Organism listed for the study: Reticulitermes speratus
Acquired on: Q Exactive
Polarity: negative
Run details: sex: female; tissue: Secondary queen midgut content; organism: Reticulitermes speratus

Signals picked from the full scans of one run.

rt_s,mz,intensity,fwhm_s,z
555,261.8509,1.8e4,30,-
555,307.9370,1.8e4,69,-
555,426.8060,1.5e4,24,-
555,486.7870,1.5e4,51,-
555,262.0148,1.5e4,26,-
555,521.8101,1.4e4,39,-
555,278.9870,1.4e4,57,-
555,434.8932,1.3e4,7,-
555,281.9498,1.3e4,112,-
555,315.8926,1.3e4,23,-
555,386.8410,1.3e4,23,-
556,660.7079,3.2e4,16,-
556,485.8391,1.5e4,10,-
556,393.8306,1.4e4,12,-
556,494.8210,1.3e4,16,-
556,348.8694,1.3e4,31,-
556,493.8195,1.3e4,15,-
560,501.8577,2.6e4,36,-
560,471.8340,2.4e4,63,-
560,316.9473,1.9e4,130,-
560,321.9043,1.7e4,61,-
560,475.8079,1.4e4,27,-
562,537.8178,1.5e4,26,-
564,357.0610,1.9e4,12,-
564,417.2854,1.5e4,24,-
564,297.8271,1.5e4,26,-
566,648.9136,2.7e4,54,-
566,466.8160,2.1e4,22,-
566,402.9259,2.0e4,17,-
566,383.8799,1.9e4,31,-
566,226.9656,1.9e4,35,-
566,385.8333,1.8e4,41,-
566,270.9002,1.8e4,48,-
566,394.8392,1.6e4,24,-
566,518.8315,1.5e4,36,-
566,478.8162,1.5e4,12,-
566,348.8428,1.4e4,57,-
567,414.8771,2.5e4,22,-
567,379.8771,2.0e4,14,-
567,241.9459,1.6e4,87,-
567,250.9076,1.4e4,39,-
567,459.8042,1.4e4,20,-
567,362.8642,1.3e4,22,-
567,295.9152,1.3e4,90,-
567,366.8848,1.3e4,14,-
569,233.9302,3.7e4,57,-
569,236.9290,3.4e4,12,-
569,313.8713,1.8e4,47,-
569,327.9550,1.8e4,34,-
569,257.9129,1.5e4,70,-
569,488.8782,1.5e4,39,-
569,317.8798,1.4e4,10,-
569,237.9298,1.4e4,22,-
571,384.8843,2.8e4,22,-
571,412.8519,1.5e4,52,-
571,337.9522,1.4e4,40,-
572,456.8847,3.4e4,17,-
572,326.1874,3.0e4,15,-
572,444.9101,1.8e4,19,-
572,359.9734,1.8e4,78,-
572,416.8308,1.5e4,15,-
572,284.9501,1.3e4,13,-
574,521.2131,2.0e4,83,-
574,566.7718,1.6e4,27,-
574,308.9267,1.4e4,56,-
575,440.8876,2.9e4,36,-
575,392.8689,2.1e4,29,-
575,536.8039,1.7e4,12,-
577,389.9079,1.5e4,28,-
577,310.8797,1.3e4,47,-
579,550.7975,2.7e4,17,-
579,299.9602,1.9e4,44,-
579,430.8852,1.4e4,17,-
579,364.8867,1.4e4,10,-
579,251.9823,1.4e4,17,-
580,540.8210,1.8e4,33,-
580,253.9184,1.6e4,72,-
580,290.0097,1.4e4,74,-
580,260.9829,1.4e4,26,-
582,534.8040,1.9e4,13,-
582,476.8476,1.4e4,25,-
584,364.8767,1.3e4,13,-
584,330.8854,1.3e4,25,-
586,359.8705,2.4e4,72,-
586,426.9077,2.0e4,32,-
586,333.8949,1.8e4,13,-
586,485.8396,1.5e4,25,-
587,344.8643,1.5e4,24,-
587,488.8082,1.4e4,17,-
589,262.0147,1.6e4,35,-
589,393.8927,1.6e4,49,-
590,252.9161,1.5e4,38,-
592,400.8569,1.9e4,46,-
592,358.8191,1.6e4,8,-
592,410.8119,1.5e4,25,-
592,532.9242,1.4e4,25,-
592,353.8548,1.3e4,28,-
592,357.0610,1.3e4,26,-
595,232.9439,1.3e4,43,-
597,480.9894,2.1e4,71,-
597,294.9539,1.5e4,39,-
597,350.9231,1.4e4,23,-
597,427.8574,1.3e4,16,-
600,396.9088,2.0e4,78,-
600,421.8413,1.6e4,125,-
600,307.8900,1.6e4,33,-
600,230.9856,1.5e4,117,-
602,459.8370,2.6e4,48,-
602,475.8484,2.1e4,61,-
602,459.1632,1.7e4,21,-
602,300.9117,1.6e4,43,-
602,306.9450,1.4e4,244,-
602,276.9068,1.3e4,13,-
603,439.1085,3.6e4,10,-
603,429.1530,3.1e4,8,-
603,413.1376,2.2e4,8,-
603,271.9703,2.2e4,32,-
603,455.1541,2.0e4,8,-
603,471.1138,1.8e4,17,-
603,323.9098,1.7e4,91,-
603,351.1377,1.7e4,8,-
603,417.2855,1.6e4,17,-
605,413.2121,2.1e4,63,-
605,340.9064,1.9e4,183,-
605,348.8697,1.9e4,27,-
605,308.9269,1.6e4,66,-
605,443.8642,1.3e4,16,-
606,379.1370,3.9e4,66,-
606,283.9099,3.2e4,22,-
606,476.8475,1.9e4,26,-
608,666.0595,3.2e4,7,-
608,374.8458,1.9e4,18,-
608,248.8997,1.6e4,78,-
609,312.9124,3.1e4,45,-
609,521.8442,2.1e4,276,-
609,273.8812,1.7e4,22,-
609,488.8784,1.6e4,63,-
609,356.9219,1.3e4,29,-
609,256.9367,1.3e4,29,-
611,375.8772,2.6e4,38,-
611,348.8429,1.7e4,19,-
611,346.9240,1.7e4,12,-
611,325.8532,1.3e4,12,-
615,466.8161,2.0e4,21,-
615,317.8799,1.7e4,17,-
615,354.9569,1.6e4,136,-
615,348.9841,1.5e4,26,-
615,384.8594,1.3e4,35,-
617,488.8086,1.3e4,28,-
619,703.2622,2.0e4,27,-
619,393.8305,1.4e4,11,-
619,343.1239,1.3e4,58,-
620,478.8506,1.9e4,77,-
620,277.1443,1.7e4,111,-
620,276.9951,1.5e4,58,-
620,331.8612,1.3e4,18,-
622,475.8484,2.2e4,27,-
622,393.8927,2.1e4,23,-
622,299.8819,1.6e4,34,-
623,488.3582,3.3e4,7,-
623,501.8580,1.9e4,39,-
625,230.9554,2.7e4,40,-
625,480.9895,2.0e4,6,-
625,453.8573,1.9e4,100,-
625,469.8298,1.7e4,28,-
625,280.9672,1.7e4,68,-
625,412.8648,1.6e4,25,-
625,459.8041,1.5e4,12,-
625,279.8564,1.3e4,19,-
626,471.8350,2.0e4,52,-
626,296.8996,1.9e4,33,-
626,427.8574,1.8e4,29,-
626,374.8458,1.6e4,42,-
626,353.8551,1.4e4,22,-
626,318.9065,1.4e4,32,-
628,262.9209,3.6e4,98,-
628,426.9078,2.0e4,59,-
628,379.8772,1.5e4,28,-
628,232.8971,1.3e4,22,-
630,540.8211,1.9e4,61,-
630,237.8972,1.3e4,87,-
631,313.9681,1.4e4,39,-
631,419.9848,1.4e4,32,-
634,404.8471,1.9e4,37,-
634,439.8138,1.5e4,52,-
636,404.9177,2.4e4,49,-
636,268.9721,1.8e4,22,-
636,291.8745,1.8e4,77,-
636,660.7079,1.7e4,24,-
636,257.9129,1.3e4,19,-
637,346.9241,1.6e4,132,-
637,295.9157,1.6e4,9,-
637,472.9046,1.6e4,29,-
637,521.7737,1.5e4,51,-
639,788.9747,2.7e4,43,-
639,489.8281,1.8e4,17,-
639,521.8100,1.3e4,19,-
640,305.9174,1.5e4,38,-
640,480.9892,1.5e4,8,-
640,444.9105,1.4e4,23,-
641,342.1172,2.1e4,118,-
641,564.3301,2.0e4,6,-
643,281.9499,1.5e4,51,-
645,410.8122,1.9e4,42,-
645,380.8652,1.8e4,19,-
645,488.3585,1.8e4,6,-
646,492.8042,2.0e4,16,-
646,333.8946,1.9e4,51,-
646,492.8535,1.5e4,15,-
648,383.8799,1.4e4,17,-
650,498.7833,2.1e4,18,-
650,533.8063,1.7e4,33,-
650,396.8726,1.5e4,18,-
652,257.9590,3.2e4,18,-
652,304.9577,1.5e4,13,-
652,402.9384,1.4e4,45,-
652,353.8553,1.3e4,23,-
652,444.8873,1.3e4,18,-
654,416.3377,4.0e4,9,-
654,307.8902,1.4e4,18,-
655,521.8103,1.9e4,34,-
655,285.2072,1.8e4,6,-
655,318.9067,1.6e4,12,-
655,265.8506,1.5e4,28,-
655,241.9460,1.5e4,42,-
655,280.9167,1.3e4,44,-
657,666.0583,2.1e4,9,-
657,295.0430,1.6e4,45,-
659,298.2466,2.0e4,49,-
659,226.9658,1.6e4,17,-
659,354.9571,1.4e4,19,-
659,317.8798,1.3e4,32,-
659,300.9117,1.3e4,33,-
661,382.9395,1.5e4,14,-
661,444.9103,1.4e4,28,-
663,402.9260,1.5e4,52,-
663,511.7912,1.5e4,13,-
663,410.9341,1.3e4,11,-
666,412.8517,1.6e4,83,-
666,323.9099,1.5e4,42,-
667,300.9618,1.7e4,59,-
667,382.8849,1.6e4,46,-
667,268.8740,1.5e4,24,-
669,427.8574,1.7e4,28,-
669,348.8694,1.7e4,30,-
669,299.9601,1.4e4,16,-
671,252.9964,1.8e4,59,-
671,417.8541,1.7e4,17,-
671,419.9848,1.6e4,13,-
671,480.9894,1.4e4,42,-
671,648.9138,1.3e4,33,-
671,459.8041,1.3e4,14,-
671,308.9269,1.3e4,23,-
673,459.3321,2.8e4,71,-
673,518.8314,2.2e4,20,-
673,289.9365,1.9e4,18,-
673,394.8394,1.6e4,16,-
673,226.9610,1.4e4,35,-
673,273.8813,1.4e4,41,-
673,359.8980,1.4e4,22,-
673,383.8799,1.4e4,26,-
673,416.8319,1.4e4,20,-
673,363.9035,1.3e4,51,-
673,237.9300,1.3e4,13,-
674,521.2132,2.3e4,77,-
674,393.8929,1.8e4,92,-
674,364.8869,1.6e4,52,-
674,297.8271,1.4e4,43,-
674,489.8270,1.3e4,20,-
676,453.8207,2.5e4,49,-
676,703.2622,1.7e4,18,-
676,307.8901,1.6e4,16,-
676,348.8431,1.6e4,31,-
676,379.8772,1.5e4,10,-
676,426.8353,1.3e4,48,-
677,486.7871,1.7e4,9,-
678,396.9089,1.6e4,47,-
678,350.9231,1.6e4,16,-
678,340.8542,1.5e4,33,-
678,591.7613,1.4e4,20,-
680,320.9068,1.7e4,26,-
682,322.9871,1.5e4,13,-
682,305.9173,1.5e4,19,-
682,465.8188,1.4e4,28,-
682,359.8978,1.3e4,17,-
684,404.8464,3.8e4,7,-
684,534.8041,3.6e4,11,-
684,488.8076,3.5e4,7,-
684,450.8441,3.2e4,16,-
684,334.8636,2.3e4,24,-
684,326.8521,2.3e4,64,-
684,342.8243,1.8e4,131,-
684,296.9128,1.3e4,15,-
684,321.8719,1.3e4,19,-
685,358.8193,1.5e4,84,-
685,566.7729,1.5e4,41,-
685,250.9075,1.4e4,71,-
685,523.7735,1.4e4,30,-
685,300.9116,1.3e4,26,-
687,232.9439,1.4e4,72,-
687,231.0057,1.4e4,8,-
687,327.9550,1.3e4,21,-
690,700.9072,3.6e4,26,-
690,353.8555,1.8e4,14,-
690,337.9520,1.5e4,57,-
692,445.8310,1.9e4,84,-
692,344.8767,1.9e4,135,-
692,221.9878,1.4e4,129,-
692,572.7893,1.4e4,26,-
692,418.8450,1.3e4,35,-
693,419.9843,1.6e4,45,-
694,564.3300,3.1e4,13,-
694,521.8445,1.9e4,37,-
694,313.9681,1.6e4,43,-
694,231.8708,1.4e4,33,-
694,348.9397,1.4e4,19,-
696,703.2618,1.8e4,24,-
696,296.8996,1.4e4,31,-
698,724.9100,1.9e4,26,-
698,327.8876,1.4e4,10,-
698,257.9130,1.3e4,22,-
699,794.8944,2.3e4,32,-
701,366.9107,3.5e4,65,-
701,597.3041,3.2e4,15,-
701,521.7743,2.8e4,33,-
701,338.9162,2.6e4,39,-
701,380.8644,2.3e4,20,-
701,556.7935,2.3e4,15,-
701,305.8604,2.0e4,42,-
701,488.8082,1.6e4,14,-
701,256.9366,1.6e4,23,-
701,274.8899,1.5e4,34,-
701,533.8054,1.5e4,18,-
701,378.8675,1.4e4,14,-
702,424.8675,2.9e4,14,-
702,406.8467,2.1e4,20,-
702,426.9083,1.9e4,12,-
702,518.8306,1.7e4,46,-
702,492.8545,1.4e4,23,-
702,542.8214,1.3e4,16,-
704,485.8394,2.0e4,28,-
706,501.8578,1.9e4,59,-
706,416.8784,1.4e4,28,-
708,385.8335,1.8e4,118,-
708,374.8458,1.4e4,40,-
709,315.8927,1.8e4,25,-
709,279.8567,1.6e4,139,-
709,444.9096,1.5e4,33,-
709,465.8185,1.4e4,18,-
709,408.8939,1.4e4,16,-
709,343.0536,1.3e4,18,-
711,488.8787,1.7e4,29,-
711,414.9116,1.7e4,10,-
711,331.8621,1.3e4,16,-
712,550.7983,2.0e4,25,-
712,325.8535,1.7e4,49,-
712,305.9174,1.6e4,52,-
712,508.8744,1.5e4,20,-
712,237.9299,1.3e4,18,-
714,417.1925,3.7e4,8,-
714,376.8906,2.0e4,126,-
714,397.8532,1.5e4,48,-
714,353.8545,1.3e4,19,-
715,344.9789,1.8e4,11,-
715,534.8042,1.8e4,17,-
715,491.8233,1.6e4,24,-
715,480.9888,1.5e4,13,-
715,340.9677,1.3e4,9,-
717,253.9184,1.6e4,116,-
717,402.9260,1.6e4,17,-
717,391.8731,1.4e4,37,-
719,410.8120,1.6e4,31,-
719,412.8520,1.5e4,29,-
720,310.8574,2.9e4,20,-
720,453.8210,1.9e4,51,-
720,354.9571,1.6e4,32,-
722,498.7839,2.5e4,30,-
722,379.8657,1.7e4,28,-
722,648.9135,1.5e4,14,-
722,250.9075,1.5e4,29,-
722,586.8191,1.3e4,18,-
724,566.7717,2.0e4,49,-
724,394.8395,2.0e4,60,-
724,311.8516,1.8e4,22,-
724,283.9291,1.6e4,94,-
724,265.8507,1.5e4,56,-
724,348.8695,1.5e4,104,-
724,339.8379,1.4e4,19,-
724,382.9395,1.3e4,16,-
726,459.8375,2.1e4,69,-
726,380.8996,1.9e4,49,-
726,505.8339,1.6e4,19,-
726,473.1784,1.5e4,10,-
726,446.9047,1.4e4,26,-
726,430.8851,1.4e4,31,-
726,536.8041,1.4e4,22,-
728,423.1609,3.1e4,9,-
728,307.8901,2.4e4,60,-
729,366.8860,1.8e4,32,-
729,493.3016,1.6e4,9,-
